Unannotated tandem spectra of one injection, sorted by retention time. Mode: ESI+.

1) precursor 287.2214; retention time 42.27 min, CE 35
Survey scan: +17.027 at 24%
peak | m/e | Rel. Int. [%]
1 | 149.071 | 12
2 | 154.983 | 8
3 | 175.011 | 14
4 | 191.135 | 19
5 | 213.231 | 8
6 | 217.162 | 8
7 | 223.135 | 12
8 | 224.756 | 14
9 | 246.015 | 16
10 | 269.248 | 100

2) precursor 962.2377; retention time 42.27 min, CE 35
peak | m/e | Rel. Int. [%]
1 | 889.111 | 100

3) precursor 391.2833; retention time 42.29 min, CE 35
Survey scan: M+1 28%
peak | m/e | Rel. Int. [%]
1 | 148.968 | 34
2 | 150.180 | 32
3 | 167.180 | 17
4 | 168.059 | 48
5 | 280.270 | 80
6 | 307.318 | 34
7 | 324.712 | 21
8 | 374.009 | 30
9 | 375.242 | 100

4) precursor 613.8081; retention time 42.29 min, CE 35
peak | m/e | Rel. Int. [%]
1 | 264.991 | 41
2 | 309.268 | 71
3 | 415.361 | 100
4 | 558.703 | 90
5 | 567.021 | 28
6 | 605.757 | 50

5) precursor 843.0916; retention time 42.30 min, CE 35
peak | m/e | Rel. Int. [%]
1 | 607.959 | 59
2 | 644.667 | 32
3 | 698.052 | 60
4 | 729.237 | 25
5 | 769.205 | 100
6 | 770.057 | 33
7 | 819.792 | 95
8 | 824.329 | 35
9 | 841.572 | 57

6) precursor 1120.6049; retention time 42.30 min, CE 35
peak | m/e | Rel. Int. [%]
1 | 368.910 | 22
2 | 520.381 | 43
3 | 886.645 | 95
4 | 965.443 | 100

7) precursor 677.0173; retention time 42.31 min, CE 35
peak | m/e | Rel. Int. [%]
1 | 603.127 | 100
2 | 657.337 | 59

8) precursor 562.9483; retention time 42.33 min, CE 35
peak | m/e | Rel. Int. [%]
1 | 219.251 | 100
2 | 312.761 | 28
3 | 408.126 | 34
4 | 473.489 | 25
5 | 501.049 | 20
6 | 508.746 | 13
7 | 519.072 | 15
8 | 525.391 | 84
9 | 528.035 | 13
10 | 545.217 | 29

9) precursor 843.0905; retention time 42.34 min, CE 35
peak | m/e | Rel. Int. [%]
1 | 400.387 | 31
2 | 405.744 | 29
3 | 604.160 | 35
4 | 623.508 | 26
5 | 716.892 | 14
6 | 762.850 | 50
7 | 816.887 | 37
8 | 822.367 | 100
9 | 824.690 | 36

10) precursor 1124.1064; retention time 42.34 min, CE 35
peak | m/e | Rel. Int. [%]
1 | 484.265 | 50
2 | 879.292 | 52
3 | 1088.245 | 88
4 | 1105.546 | 100

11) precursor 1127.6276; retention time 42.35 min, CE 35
peak | m/e | Rel. Int. [%]
1 | 823.683 | 100
2 | 956.439 | 62

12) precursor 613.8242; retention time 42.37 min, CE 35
peak | m/e | Rel. Int. [%]
1 | 173.190 | 28
2 | 354.779 | 33
3 | 415.492 | 30
4 | 479.224 | 100
5 | 508.227 | 30
6 | 517.451 | 37
7 | 524.892 | 25
8 | 576.112 | 87
9 | 595.138 | 96
10 | 595.907 | 47

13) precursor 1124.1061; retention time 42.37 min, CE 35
peak | m/e | Rel. Int. [%]
1 | 580.775 | 100
2 | 680.145 | 41
3 | 702.485 | 27
4 | 990.975 | 100
5 | 1046.477 | 59
6 | 1062.983 | 90
7 | 1079.820 | 40
8 | 1106.246 | 91

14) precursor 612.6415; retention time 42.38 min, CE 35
peak | m/e | Rel. Int. [%]
1 | 157.866 | 48
2 | 269.252 | 96
3 | 356.254 | 24
4 | 357.417 | 56
5 | 512.227 | 24
6 | 533.067 | 20
7 | 584.222 | 100
8 | 585.671 | 23
9 | 587.370 | 26
10 | 595.071 | 23

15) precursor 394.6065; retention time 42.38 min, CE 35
peak | m/e | Rel. Int. [%]
1 | 233.017 | 15
2 | 246.809 | 16
3 | 251.077 | 20
4 | 263.054 | 73
5 | 331.203 | 24
6 | 338.741 | 17
7 | 341.989 | 17
8 | 359.199 | 19
9 | 367.122 | 16
10 | 377.312 | 100

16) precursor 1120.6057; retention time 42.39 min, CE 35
peak | m/e | Rel. Int. [%]
1 | 890.281 | 41
2 | 989.938 | 13
3 | 1088.874 | 100

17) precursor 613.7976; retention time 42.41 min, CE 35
peak | m/e | Rel. Int. [%]
1 | 369.294 | 100

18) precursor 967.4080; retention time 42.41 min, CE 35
peak | m/e | Rel. Int. [%]
1 | 329.194 | 50
2 | 878.398 | 60
3 | 905.397 | 98
4 | 921.032 | 24
5 | 948.975 | 100
6 | 951.774 | 62

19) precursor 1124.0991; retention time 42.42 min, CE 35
peak | m/e | Rel. Int. [%]
1 | 505.304 | 31
2 | 566.047 | 37
3 | 647.774 | 54
4 | 769.323 | 65
5 | 881.239 | 100
6 | 992.213 | 63

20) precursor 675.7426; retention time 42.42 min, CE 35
peak | m/e | Rel. Int. [%]
1 | 429.156 | 25
2 | 435.225 | 38
3 | 447.368 | 61
4 | 483.126 | 31
5 | 596.428 | 48
6 | 604.199 | 21
7 | 633.092 | 100
8 | 633.937 | 43
9 | 657.420 | 35
10 | 658.889 | 74

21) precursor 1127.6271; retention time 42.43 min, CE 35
peak | m/e | Rel. Int. [%]
1 | 608.009 | 58
2 | 618.869 | 39
3 | 1048.758 | 100

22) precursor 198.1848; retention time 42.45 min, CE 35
peak | m/e | Rel. Int. [%]
1 | 79.056 | 37
2 | 80.936 | 41
3 | 83.004 | 89
4 | 94.971 | 51
5 | 96.894 | 36
6 | 107.108 | 27
7 | 120.925 | 35
8 | 156.940 | 100
9 | 162.978 | 41
10 | 180.090 | 47

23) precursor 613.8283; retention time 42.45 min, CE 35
peak | m/e | Rel. Int. [%]
1 | 415.211 | 43
2 | 441.028 | 28
3 | 454.904 | 69
4 | 557.026 | 46
5 | 577.546 | 88
6 | 586.094 | 55
7 | 595.203 | 51
8 | 595.808 | 42
9 | 597.540 | 100
10 | 602.902 | 96

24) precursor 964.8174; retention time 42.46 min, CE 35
peak | m/e | Rel. Int. [%]
1 | 654.192 | 100
2 | 821.163 | 9
3 | 839.707 | 5
4 | 893.227 | 7
5 | 904.450 | 21
6 | 945.056 | 13
7 | 946.741 | 22

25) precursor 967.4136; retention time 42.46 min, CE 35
peak | m/e | Rel. Int. [%]
1 | 417.922 | 7
2 | 511.891 | 66
3 | 734.910 | 23
4 | 876.098 | 100
5 | 883.071 | 58
6 | 949.351 | 42
7 | 950.547 | 66
8 | 953.246 | 36

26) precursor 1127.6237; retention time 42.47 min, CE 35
peak | m/e | Rel. Int. [%]
1 | 720.499 | 37
2 | 751.266 | 37
3 | 1020.831 | 100
4 | 1031.192 | 86
5 | 1110.480 | 87

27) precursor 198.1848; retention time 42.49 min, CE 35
peak | m/e | Rel. Int. [%]
1 | 80.993 | 46
2 | 82.968 | 97
3 | 92.928 | 32
4 | 95.014 | 53
5 | 96.945 | 100
6 | 107.008 | 52
7 | 114.103 | 41
8 | 121.034 | 34
9 | 156.891 | 33
10 | 180.143 | 27

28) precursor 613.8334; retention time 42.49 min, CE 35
peak | m/e | Rel. Int. [%]
1 | 484.206 | 51
2 | 526.294 | 90
3 | 535.061 | 26
4 | 558.302 | 100
5 | 567.375 | 37
6 | 583.725 | 43
7 | 587.406 | 80
8 | 590.107 | 41
9 | 596.356 | 67
10 | 597.699 | 36

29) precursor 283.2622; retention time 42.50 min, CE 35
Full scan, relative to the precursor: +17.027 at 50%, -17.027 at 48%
peak | m/e | Rel. Int. [%]
1 | 163.076 | 5
2 | 165.187 | 5
3 | 177.104 | 12
4 | 213.220 | 8
5 | 221.113 | 6
6 | 239.123 | 8
7 | 241.256 | 5
8 | 241.987 | 7
9 | 247.294 | 25
10 | 265.170 | 100

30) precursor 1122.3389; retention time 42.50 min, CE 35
peak | m/e | Rel. Int. [%]
1 | 623.989 | 8
2 | 766.273 | 10
3 | 778.308 | 12
4 | 878.080 | 36
5 | 879.178 | 6
6 | 890.127 | 43
7 | 891.421 | 7
8 | 990.122 | 100
9 | 991.036 | 14
10 | 1066.435 | 5

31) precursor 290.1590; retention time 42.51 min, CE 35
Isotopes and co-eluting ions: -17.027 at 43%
peak | m/e | Rel. Int. [%]
1 | 167.077 | 3
2 | 169.000 | 5
3 | 184.939 | 4
4 | 226.878 | 51
5 | 245.201 | 5
6 | 249.058 | 5
7 | 254.952 | 5
8 | 259.167 | 4
9 | 273.103 | 100

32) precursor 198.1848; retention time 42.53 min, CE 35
peak | m/e | Rel. Int. [%]
1 | 80.872 | 21
2 | 82.890 | 55
3 | 92.977 | 25
4 | 97.108 | 58
5 | 106.994 | 22
6 | 108.935 | 32
7 | 109.974 | 7
8 | 110.935 | 100
9 | 156.872 | 6

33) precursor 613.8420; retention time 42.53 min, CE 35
peak | m/e | Rel. Int. [%]
1 | 287.333 | 21
2 | 355.663 | 45
3 | 415.234 | 22
4 | 437.408 | 12
5 | 455.400 | 21
6 | 465.039 | 63
7 | 487.483 | 52
8 | 595.166 | 41
9 | 603.595 | 100
10 | 612.282 | 34

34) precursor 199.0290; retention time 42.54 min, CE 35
peak | m/e | Rel. Int. [%]
1 | 97.011 | 20
2 | 110.901 | 7
3 | 114.002 | 8
4 | 124.061 | 14
5 | 157.855 | 100
6 | 180.029 | 9
7 | 181.149 | 16

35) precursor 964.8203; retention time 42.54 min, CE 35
peak | m/e | Rel. Int. [%]
1 | 255.184 | 25
2 | 266.725 | 34
3 | 875.743 | 93
4 | 879.848 | 86
5 | 927.919 | 15
6 | 956.277 | 100

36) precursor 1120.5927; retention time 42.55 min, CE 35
peak | m/e | Rel. Int. [%]
1 | 1119.779 | 100

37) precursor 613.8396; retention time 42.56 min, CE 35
peak | m/e | Rel. Int. [%]
1 | 335.006 | 11
2 | 355.902 | 16
3 | 409.268 | 34
4 | 454.897 | 11
5 | 469.257 | 56
6 | 550.519 | 100
7 | 552.477 | 27
8 | 559.879 | 28
9 | 600.721 | 27

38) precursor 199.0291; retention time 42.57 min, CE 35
peak | m/e | Rel. Int. [%]
1 | 72.019 | 7
2 | 81.092 | 6
3 | 85.997 | 8
4 | 96.931 | 8
5 | 110.890 | 5
6 | 121.142 | 12
7 | 135.099 | 9
8 | 139.124 | 8
9 | 157.933 | 100
10 | 181.089 | 22

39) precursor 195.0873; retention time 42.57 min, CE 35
peak | m/e | Rel. Int. [%]
1 | 88.948 | 7
2 | 132.958 | 15
3 | 137.957 | 100
4 | 138.913 | 2
5 | 151.146 | 4
6 | 154.001 | 8
7 | 176.988 | 13

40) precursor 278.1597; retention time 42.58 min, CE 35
peak | m/e | Rel. Int. [%]
1 | 148.960 | 17
2 | 167.074 | 5
3 | 193.120 | 8
4 | 204.902 | 100
5 | 207.188 | 8
6 | 229.142 | 4
7 | 235.073 | 2
8 | 243.124 | 6
9 | 261.124 | 7

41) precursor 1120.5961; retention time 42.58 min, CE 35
peak | m/e | Rel. Int. [%]
1 | 478.878 | 33
2 | 480.121 | 16
3 | 628.559 | 15
4 | 890.199 | 14
5 | 926.843 | 26
6 | 970.264 | 46
7 | 989.808 | 36
8 | 1001.837 | 14
9 | 1050.542 | 100
10 | 1103.348 | 32

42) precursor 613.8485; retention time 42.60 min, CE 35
peak | m/e | Rel. Int. [%]
1 | 381.172 | 41
2 | 397.132 | 35
3 | 437.278 | 36
4 | 482.319 | 43
5 | 516.431 | 90
6 | 588.276 | 96
7 | 590.667 | 50
8 | 594.934 | 98
9 | 596.239 | 100
10 | 597.095 | 33

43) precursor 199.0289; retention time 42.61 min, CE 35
peak | m/e | Rel. Int. [%]
1 | 80.990 | 9
2 | 86.051 | 9
3 | 96.924 | 15
4 | 111.031 | 22
5 | 127.955 | 8
6 | 134.982 | 16
7 | 153.130 | 10
8 | 157.958 | 100
9 | 171.103 | 9
10 | 180.994 | 20

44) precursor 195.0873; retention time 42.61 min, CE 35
peak | m/e | Rel. Int. [%]
1 | 132.092 | 7
2 | 132.965 | 10
3 | 133.936 | 8
4 | 138.016 | 100
5 | 153.967 | 4
6 | 177.066 | 11

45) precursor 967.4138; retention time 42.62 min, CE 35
peak | m/e | Rel. Int. [%]
1 | 921.137 | 85
2 | 932.817 | 100
3 | 949.851 | 64

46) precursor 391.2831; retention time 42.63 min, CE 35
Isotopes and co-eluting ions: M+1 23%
peak | m/e | Rel. Int. [%]
1 | 149.033 | 100
2 | 149.992 | 68
3 | 167.012 | 36
4 | 279.001 | 24
5 | 280.115 | 63
6 | 333.329 | 26
7 | 342.821 | 24
8 | 361.058 | 20
9 | 363.314 | 24
10 | 374.094 | 46

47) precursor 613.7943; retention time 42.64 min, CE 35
peak | m/e | Rel. Int. [%]
1 | 205.108 | 29
2 | 348.683 | 24
3 | 365.204 | 68
4 | 455.462 | 86
5 | 473.465 | 52
6 | 505.091 | 100
7 | 528.131 | 26

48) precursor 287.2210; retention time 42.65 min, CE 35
peak | m/e | Rel. Int. [%]
1 | 162.966 | 15
2 | 174.823 | 13
3 | 222.957 | 16
4 | 224.807 | 11
5 | 231.237 | 16
6 | 241.196 | 13
7 | 245.044 | 11
8 | 246.163 | 30
9 | 252.313 | 12
10 | 269.199 | 100

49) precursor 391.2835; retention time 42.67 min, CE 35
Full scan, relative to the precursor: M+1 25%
peak | m/e | Rel. Int. [%]
1 | 149.020 | 100
2 | 149.994 | 50
3 | 167.067 | 51
4 | 261.026 | 17
5 | 261.846 | 28
6 | 278.956 | 20
7 | 280.081 | 55
8 | 289.335 | 8
9 | 343.328 | 12
10 | 374.293 | 11

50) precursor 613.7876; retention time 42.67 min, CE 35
peak | m/e | Rel. Int. [%]
1 | 323.679 | 38
2 | 349.324 | 57
3 | 482.926 | 34
4 | 490.773 | 23
5 | 535.241 | 21
6 | 541.747 | 36
7 | 566.961 | 51
8 | 576.246 | 53
9 | 596.556 | 70
10 | 605.425 | 100

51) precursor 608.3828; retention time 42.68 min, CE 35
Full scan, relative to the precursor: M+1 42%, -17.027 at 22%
peak | m/e | Rel. Int. [%]
1 | 264.959 | 4
2 | 496.304 | 11
3 | 544.791 | 8
4 | 547.302 | 11
5 | 562.669 | 5
6 | 570.959 | 5
7 | 583.037 | 13
8 | 589.895 | 5
9 | 591.242 | 100
10 | 598.719 | 9

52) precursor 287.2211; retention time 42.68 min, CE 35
peak | m/e | Rel. Int. [%]
1 | 125.925 | 8
2 | 214.124 | 21
3 | 222.892 | 17
4 | 227.094 | 21
5 | 242.276 | 11
6 | 251.233 | 12
7 | 259.326 | 15
8 | 260.058 | 13
9 | 269.127 | 100
10 | 270.179 | 14

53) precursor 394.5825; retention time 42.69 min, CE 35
peak | m/e | Rel. Int. [%]
1 | 247.306 | 57
2 | 375.118 | 100
3 | 377.258 | 24

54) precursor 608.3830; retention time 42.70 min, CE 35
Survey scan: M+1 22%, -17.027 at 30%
peak | m/e | Rel. Int. [%]
1 | 264.878 | 2
2 | 353.159 | 3
3 | 547.594 | 5
4 | 572.986 | 4
5 | 590.833 | 11
6 | 591.476 | 100
7 | 597.988 | 2

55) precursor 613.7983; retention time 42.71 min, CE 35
peak | m/e | Rel. Int. [%]
1 | 359.027 | 63
2 | 439.189 | 100
3 | 511.581 | 34
4 | 522.693 | 22
5 | 572.348 | 88
6 | 594.010 | 57
7 | 596.341 | 53

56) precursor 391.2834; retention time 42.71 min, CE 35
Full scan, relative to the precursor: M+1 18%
peak | m/e | Rel. Int. [%]
1 | 112.049 | 13
2 | 149.019 | 100
3 | 149.904 | 46
4 | 166.843 | 41
5 | 279.062 | 32
6 | 280.106 | 53
7 | 289.749 | 20
8 | 357.077 | 16
9 | 374.043 | 27
10 | 375.281 | 29

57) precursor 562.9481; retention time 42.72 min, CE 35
peak | m/e | Rel. Int. [%]
1 | 190.372 | 100
2 | 399.227 | 61

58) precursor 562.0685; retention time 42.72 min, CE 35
peak | m/e | Rel. Int. [%]
1 | 288.002 | 7
2 | 313.200 | 21
3 | 487.057 | 12
4 | 504.221 | 29
5 | 516.731 | 10
6 | 533.798 | 42
7 | 541.300 | 42
8 | 544.443 | 100

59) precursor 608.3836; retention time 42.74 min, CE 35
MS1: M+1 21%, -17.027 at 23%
peak | m/e | Rel. Int. [%]
1 | 265.052 | 2
2 | 352.798 | 4
3 | 397.237 | 2
4 | 441.214 | 3
5 | 589.867 | 3
6 | 591.246 | 100

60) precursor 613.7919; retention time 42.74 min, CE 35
peak | m/e | Rel. Int. [%]
1 | 262.964 | 51
2 | 315.012 | 50
3 | 357.210 | 49
4 | 397.317 | 76
5 | 455.203 | 73
6 | 468.432 | 82
7 | 568.518 | 91
8 | 583.009 | 100
9 | 594.873 | 75
10 | 595.546 | 84

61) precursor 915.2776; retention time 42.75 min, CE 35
peak | m/e | Rel. Int. [%]
1 | 303.235 | 49
2 | 714.001 | 27
3 | 856.340 | 67
4 | 874.660 | 77
5 | 889.317 | 100
6 | 896.458 | 26

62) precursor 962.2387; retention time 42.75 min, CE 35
peak | m/e | Rel. Int. [%]
1 | 835.592 | 35
2 | 907.076 | 100
3 | 915.953 | 41
4 | 943.728 | 56

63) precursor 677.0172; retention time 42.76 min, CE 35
peak | m/e | Rel. Int. [%]
1 | 258.958 | 12
2 | 415.833 | 13
3 | 549.426 | 12
4 | 618.790 | 14
5 | 623.236 | 16
6 | 628.815 | 100
7 | 637.545 | 19
8 | 641.001 | 40
9 | 659.023 | 98
10 | 667.998 | 30

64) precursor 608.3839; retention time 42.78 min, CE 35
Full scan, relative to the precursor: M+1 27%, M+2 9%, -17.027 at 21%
peak | m/e | Rel. Int. [%]
1 | 220.890 | 3
2 | 309.376 | 2
3 | 310.111 | 2
4 | 353.076 | 2
5 | 354.131 | 2
6 | 355.404 | 2
7 | 397.919 | 4
8 | 431.136 | 2
9 | 591.246 | 100
10 | 592.352 | 48

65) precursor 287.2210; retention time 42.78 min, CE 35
peak | m/e | Rel. Int. [%]
1 | 175.005 | 31
2 | 185.113 | 49
3 | 199.128 | 70
4 | 217.209 | 18
5 | 223.092 | 26
6 | 224.933 | 27
7 | 246.202 | 85
8 | 269.117 | 100
9 | 269.957 | 19
10 | 278.081 | 31

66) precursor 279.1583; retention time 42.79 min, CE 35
peak | m/e | Rel. Int. [%]
1 | 148.912 | 8
2 | 167.028 | 15
3 | 172.978 | 3
4 | 204.859 | 100
5 | 222.867 | 3
6 | 230.186 | 2
7 | 233.038 | 4
8 | 237.020 | 6
9 | 251.197 | 3
10 | 261.092 | 16

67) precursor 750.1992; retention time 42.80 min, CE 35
peak | m/e | Rel. Int. [%]
1 | 694.842 | 100

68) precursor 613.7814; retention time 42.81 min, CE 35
peak | m/e | Rel. Int. [%]
1 | 352.129 | 21
2 | 380.667 | 21
3 | 397.451 | 57
4 | 415.165 | 18
5 | 472.386 | 26
6 | 582.506 | 32
7 | 605.093 | 100

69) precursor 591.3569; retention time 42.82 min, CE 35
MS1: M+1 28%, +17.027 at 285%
peak | m/e | Rel. Int. [%]
1 | 221.017 | 21
2 | 330.329 | 14
3 | 363.237 | 31
4 | 500.851 | 36
5 | 545.259 | 10
6 | 547.286 | 39
7 | 573.390 | 22
8 | 574.556 | 43
9 | 577.953 | 55
10 | 580.910 | 100

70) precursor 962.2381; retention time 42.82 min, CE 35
peak | m/e | Rel. Int. [%]
1 | 762.522 | 100
2 | 943.718 | 24

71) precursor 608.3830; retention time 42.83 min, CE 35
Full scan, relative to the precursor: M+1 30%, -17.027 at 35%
peak | m/e | Rel. Int. [%]
1 | 277.134 | 3
2 | 309.088 | 9
3 | 371.651 | 3
4 | 414.963 | 4
5 | 547.288 | 4
6 | 562.863 | 3
7 | 573.475 | 5
8 | 591.312 | 61
9 | 592.330 | 100
10 | 601.270 | 5

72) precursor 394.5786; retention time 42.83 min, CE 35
peak | m/e | Rel. Int. [%]
1 | 224.968 | 11
2 | 227.926 | 10
3 | 244.137 | 22
4 | 299.355 | 16
5 | 310.942 | 9
6 | 323.137 | 9
7 | 331.300 | 53
8 | 358.160 | 31
9 | 363.113 | 28
10 | 376.913 | 100

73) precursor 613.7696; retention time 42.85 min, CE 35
peak | m/e | Rel. Int. [%]
1 | 568.782 | 100

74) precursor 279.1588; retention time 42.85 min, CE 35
peak | m/e | Rel. Int. [%]
1 | 149.041 | 20
2 | 154.889 | 4
3 | 166.968 | 15
4 | 189.191 | 3
5 | 191.044 | 3
6 | 204.918 | 100
7 | 243.059 | 3
8 | 261.317 | 7

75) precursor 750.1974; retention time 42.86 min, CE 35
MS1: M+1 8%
peak | m/e | Rel. Int. [%]
1 | 475.088 | 41
2 | 599.636 | 38
3 | 642.851 | 100
4 | 646.052 | 96
5 | 683.388 | 92
6 | 713.792 | 30
7 | 732.002 | 48

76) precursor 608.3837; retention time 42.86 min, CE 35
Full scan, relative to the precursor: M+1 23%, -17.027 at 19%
peak | m/e | Rel. Int. [%]
1 | 177.172 | 2
2 | 309.191 | 4
3 | 353.141 | 6
4 | 415.257 | 2
5 | 486.435 | 4
6 | 563.346 | 6
7 | 573.322 | 5
8 | 591.218 | 100
9 | 592.207 | 60

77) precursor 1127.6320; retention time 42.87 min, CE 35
peak | m/e | Rel. Int. [%]
1 | 624.568 | 15
2 | 826.432 | 100
3 | 931.275 | 34
4 | 1085.276 | 17

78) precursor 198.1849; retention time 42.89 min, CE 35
peak | m/e | Rel. Int. [%]
1 | 80.940 | 12
2 | 82.971 | 13
3 | 96.983 | 97
4 | 107.011 | 49
5 | 120.852 | 21
6 | 127.936 | 100
7 | 137.134 | 8
8 | 156.950 | 99
9 | 163.155 | 8
10 | 180.119 | 33

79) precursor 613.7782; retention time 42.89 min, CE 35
peak | m/e | Rel. Int. [%]
1 | 301.138 | 32
2 | 534.521 | 27
3 | 542.303 | 26
4 | 560.144 | 34
5 | 595.216 | 100

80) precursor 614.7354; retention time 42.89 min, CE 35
peak | m/e | Rel. Int. [%]
1 | 313.240 | 29
2 | 428.664 | 30
3 | 534.281 | 46
4 | 551.686 | 100
5 | 556.041 | 48
6 | 579.008 | 27
7 | 596.891 | 43
8 | 598.225 | 37
9 | 601.435 | 87
10 | 606.802 | 38

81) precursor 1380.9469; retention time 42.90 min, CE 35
peak | m/e | Rel. Int. [%]
1 | 847.797 | 100

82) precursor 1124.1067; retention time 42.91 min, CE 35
peak | m/e | Rel. Int. [%]
1 | 366.894 | 62
2 | 382.407 | 59
3 | 627.085 | 94
4 | 1089.617 | 82
5 | 1105.898 | 100

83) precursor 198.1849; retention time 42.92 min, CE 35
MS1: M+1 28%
peak | m/e | Rel. Int. [%]
1 | 82.947 | 39
2 | 95.027 | 30
3 | 96.970 | 38
4 | 107.068 | 33
5 | 110.964 | 21
6 | 114.047 | 22
7 | 120.978 | 29
8 | 125.087 | 22
9 | 156.915 | 100
10 | 180.099 | 26

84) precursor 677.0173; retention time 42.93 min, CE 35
peak | m/e | Rel. Int. [%]
1 | 431.196 | 31
2 | 585.120 | 8
3 | 604.623 | 28
4 | 608.941 | 100
5 | 636.898 | 95
6 | 639.256 | 29
7 | 641.276 | 53
8 | 655.687 | 53
9 | 659.533 | 49
10 | 671.415 | 52

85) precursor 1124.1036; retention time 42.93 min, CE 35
peak | m/e | Rel. Int. [%]
1 | 880.487 | 60
2 | 991.104 | 100
3 | 1110.413 | 76

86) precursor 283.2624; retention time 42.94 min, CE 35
peak | m/e | Rel. Int. [%]
1 | 134.955 | 20
2 | 137.111 | 22
3 | 177.161 | 14
4 | 182.869 | 9
5 | 225.119 | 17
6 | 241.151 | 32
7 | 241.939 | 51
8 | 262.826 | 11
9 | 265.186 | 100
10 | 266.282 | 10

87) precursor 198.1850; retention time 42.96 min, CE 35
peak | m/e | Rel. Int. [%]
1 | 69.005 | 43
2 | 82.942 | 45
3 | 93.051 | 50
4 | 96.994 | 100
5 | 107.044 | 55
6 | 114.070 | 49
7 | 121.128 | 71
8 | 127.998 | 41
9 | 156.867 | 97
10 | 180.154 | 59

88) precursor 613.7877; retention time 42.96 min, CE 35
peak | m/e | Rel. Int. [%]
1 | 317.463 | 11
2 | 454.870 | 14
3 | 594.522 | 100
4 | 595.731 | 20

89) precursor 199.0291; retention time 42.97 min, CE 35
peak | m/e | Rel. Int. [%]
1 | 80.938 | 11
2 | 83.086 | 10
3 | 96.875 | 28
4 | 99.946 | 10
5 | 120.961 | 7
6 | 128.145 | 6
7 | 134.972 | 10
8 | 140.065 | 7
9 | 157.902 | 100
10 | 181.025 | 30

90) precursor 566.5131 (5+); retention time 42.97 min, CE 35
peak | m/e | Rel. Int. [%]
1 | 660.429 | 16
2 | 1885.023 | 27
3 | 1950.047 | 13
4 | 1958.017 | 9
5 | 1967.248 | 12
6 | 1968.411 | 31
7 | 1977.466 | 100
8 | 1986.000 | 68
9 | 1997.768 | 23
10 | 1998.965 | 9

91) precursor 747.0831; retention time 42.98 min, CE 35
peak | m/e | Rel. Int. [%]
1 | 383.741 | 40
2 | 487.108 | 16
3 | 557.278 | 60
4 | 706.132 | 100

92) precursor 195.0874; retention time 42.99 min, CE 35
peak | m/e | Rel. Int. [%]
1 | 89.039 | 15
2 | 133.013 | 12
3 | 138.037 | 100
4 | 138.888 | 3
5 | 150.878 | 2
6 | 153.050 | 2
7 | 153.933 | 16
8 | 163.180 | 3
9 | 177.051 | 20

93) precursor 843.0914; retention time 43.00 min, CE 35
peak | m/e | Rel. Int. [%]
1 | 366.122 | 10
2 | 718.574 | 23
3 | 736.822 | 15
4 | 807.142 | 15
5 | 824.293 | 41
6 | 825.212 | 27
7 | 830.576 | 100
8 | 835.669 | 6

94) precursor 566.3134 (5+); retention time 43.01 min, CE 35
peak | m/e | Rel. Int. [%]
1 | 654.569 | 20
2 | 660.419 | 100
3 | 673.869 | 18
4 | 908.780 | 19
5 | 1946.648 | 32
6 | 1956.424 | 21
7 | 1960.694 | 89
8 | 1980.677 | 41
9 | 1986.287 | 88
10 | 1997.150 | 49

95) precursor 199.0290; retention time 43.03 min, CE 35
peak | m/e | Rel. Int. [%]
1 | 83.055 | 8
2 | 92.991 | 11
3 | 96.893 | 16
4 | 111.025 | 7
5 | 121.076 | 10
6 | 128.076 | 8
7 | 152.927 | 8
8 | 157.913 | 100
9 | 180.193 | 8
10 | 181.060 | 25

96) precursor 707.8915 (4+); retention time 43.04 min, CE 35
peak | m/e | Rel. Int. [%]
1 | 693.324 | 6
2 | 1824.368 | 4
3 | 1879.152 | 4
4 | 1898.258 | 5
5 | 1949.648 | 5
6 | 1952.932 | 4
7 | 1967.199 | 100
8 | 1968.690 | 17
9 | 1993.209 | 26
10 | 1998.449 | 15

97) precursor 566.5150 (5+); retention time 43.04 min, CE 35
peak | m/e | Rel. Int. [%]
1 | 495.452 | 18
2 | 641.512 | 16
3 | 660.501 | 100
4 | 1907.956 | 17
5 | 1943.979 | 19
6 | 1955.936 | 98
7 | 1968.549 | 16
8 | 1974.189 | 31
9 | 1976.612 | 33
10 | 1991.895 | 61

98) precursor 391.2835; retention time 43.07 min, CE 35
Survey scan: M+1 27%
peak | m/e | Rel. Int. [%]
1 | 149.092 | 100
2 | 150.092 | 33
3 | 167.050 | 39
4 | 167.908 | 18
5 | 261.981 | 14
6 | 279.070 | 29
7 | 280.016 | 74
8 | 357.058 | 18
9 | 374.377 | 23
10 | 375.124 | 18

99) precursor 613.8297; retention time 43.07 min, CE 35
peak | m/e | Rel. Int. [%]
1 | 524.161 | 11
2 | 552.456 | 16
3 | 558.938 | 15
4 | 569.299 | 6
5 | 573.448 | 12
6 | 591.035 | 29
7 | 593.062 | 29
8 | 594.938 | 100

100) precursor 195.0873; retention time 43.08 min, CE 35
peak | m/e | Rel. Int. [%]
1 | 88.955 | 10
2 | 132.971 | 16
3 | 138.035 | 100
4 | 139.139 | 3
5 | 150.929 | 7
6 | 153.884 | 14
7 | 177.089 | 8

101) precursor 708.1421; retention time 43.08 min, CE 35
peak | m/e | Rel. Int. [%]
1 | 360.960 | 5
2 | 508.673 | 4
3 | 549.753 | 5
4 | 550.408 | 6
5 | 556.530 | 4
6 | 565.117 | 3
7 | 685.459 | 5
8 | 687.731 | 5
9 | 693.461 | 100
10 | 694.426 | 9

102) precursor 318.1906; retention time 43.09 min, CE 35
peak | m/e | Rel. Int. [%]
1 | 150.840 | 100
2 | 184.906 | 65
3 | 228.871 | 23
4 | 271.912 | 64
5 | 287.154 | 87
6 | 291.330 | 26

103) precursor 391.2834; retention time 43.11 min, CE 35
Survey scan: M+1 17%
peak | m/e | Rel. Int. [%]
1 | 148.970 | 65
2 | 149.967 | 60
3 | 167.084 | 26
4 | 168.088 | 42
5 | 261.177 | 45
6 | 278.935 | 54
7 | 279.891 | 100
8 | 343.005 | 19
9 | 373.851 | 21
10 | 386.918 | 21

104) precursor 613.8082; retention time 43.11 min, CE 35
peak | m/e | Rel. Int. [%]
1 | 379.152 | 49
2 | 411.164 | 27
3 | 455.377 | 55
4 | 499.094 | 41
5 | 512.806 | 28
6 | 533.442 | 26
7 | 538.917 | 28
8 | 576.359 | 29
9 | 579.473 | 39
10 | 600.186 | 100

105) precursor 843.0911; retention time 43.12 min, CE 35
peak | m/e | Rel. Int. [%]
1 | 807.155 | 90
2 | 821.242 | 100

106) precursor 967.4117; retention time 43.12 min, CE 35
peak | m/e | Rel. Int. [%]
1 | 805.511 | 29
2 | 832.897 | 24
3 | 856.018 | 24
4 | 870.688 | 84
5 | 907.119 | 82
6 | 923.458 | 48
7 | 930.733 | 100
8 | 941.525 | 16
9 | 944.150 | 24
10 | 949.519 | 16

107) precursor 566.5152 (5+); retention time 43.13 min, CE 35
peak | m/e | Rel. Int. [%]
1 | 1748.214 | 17
2 | 1960.891 | 15
3 | 1962.328 | 100
4 | 1966.974 | 66
5 | 1973.644 | 18
6 | 1976.713 | 26
7 | 1985.110 | 50
8 | 1986.707 | 26
9 | 1997.892 | 25
10 | 1998.582 | 31

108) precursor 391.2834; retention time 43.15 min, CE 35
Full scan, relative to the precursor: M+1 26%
peak | m/e | Rel. Int. [%]
1 | 149.060 | 100
2 | 150.004 | 62
3 | 166.910 | 24
4 | 167.916 | 18
5 | 251.229 | 14
6 | 260.963 | 32
7 | 280.082 | 48
8 | 288.012 | 11
9 | 348.193 | 12
10 | 375.343 | 17

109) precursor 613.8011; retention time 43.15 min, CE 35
peak | m/e | Rel. Int. [%]
1 | 281.260 | 33
2 | 297.045 | 45
3 | 454.356 | 54
4 | 467.021 | 85
5 | 568.198 | 39
6 | 577.927 | 33
7 | 580.541 | 67
8 | 581.502 | 82
9 | 607.107 | 43
10 | 608.505 | 100

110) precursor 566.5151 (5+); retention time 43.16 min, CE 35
peak | m/e | Rel. Int. [%]
1 | 661.058 | 6
2 | 1934.353 | 9
3 | 1944.008 | 28
4 | 1952.828 | 6
5 | 1954.138 | 8
6 | 1962.388 | 20
7 | 1971.767 | 6
8 | 1973.322 | 100
9 | 1990.691 | 7
10 | 1996.513 | 23

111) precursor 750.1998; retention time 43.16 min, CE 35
peak | m/e | Rel. Int. [%]
1 | 671.531 | 19
2 | 694.928 | 8
3 | 696.021 | 100
4 | 703.473 | 18
5 | 709.870 | 17
6 | 731.693 | 38

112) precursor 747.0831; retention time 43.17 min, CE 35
peak | m/e | Rel. Int. [%]
1 | 226.189 | 34
2 | 280.131 | 54
3 | 615.227 | 53
4 | 637.633 | 40
5 | 638.515 | 41
6 | 733.234 | 100
7 | 733.847 | 53

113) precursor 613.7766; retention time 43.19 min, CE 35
peak | m/e | Rel. Int. [%]
1 | 215.232 | 17
2 | 497.383 | 38
3 | 568.206 | 77
4 | 569.242 | 32
5 | 572.104 | 17
6 | 575.980 | 74
7 | 582.780 | 17
8 | 592.891 | 71
9 | 594.959 | 100
10 | 595.999 | 30

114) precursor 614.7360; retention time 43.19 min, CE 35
peak | m/e | Rel. Int. [%]
1 | 455.831 | 20
2 | 517.520 | 53
3 | 527.761 | 61
4 | 555.193 | 88
5 | 556.173 | 100
6 | 583.691 | 61

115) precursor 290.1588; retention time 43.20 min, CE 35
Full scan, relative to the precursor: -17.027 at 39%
peak | m/e | Rel. Int. [%]
1 | 169.000 | 5
2 | 185.166 | 3
3 | 226.781 | 25
4 | 240.814 | 2
5 | 248.766 | 2
6 | 254.990 | 9
7 | 272.943 | 100

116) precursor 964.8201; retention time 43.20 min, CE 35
peak | m/e | Rel. Int. [%]
1 | 371.195 | 27
2 | 817.961 | 38
3 | 836.823 | 100
4 | 950.362 | 31

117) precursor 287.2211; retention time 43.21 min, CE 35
peak | m/e | Rel. Int. [%]
1 | 124.929 | 7
2 | 149.172 | 9
3 | 198.817 | 8
4 | 205.988 | 9
5 | 226.178 | 8
6 | 241.163 | 8
7 | 243.130 | 16
8 | 245.129 | 11
9 | 246.019 | 40
10 | 269.100 | 100

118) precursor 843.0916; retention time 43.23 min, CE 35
peak | m/e | Rel. Int. [%]
1 | 271.249 | 12
2 | 290.142 | 28
3 | 372.285 | 29
4 | 779.720 | 73
5 | 798.180 | 56
6 | 798.979 | 100
7 | 799.727 | 28
8 | 828.253 | 51

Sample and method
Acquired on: LTQ-FT (Thermo Fisher Scientific)
This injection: blank injection
Data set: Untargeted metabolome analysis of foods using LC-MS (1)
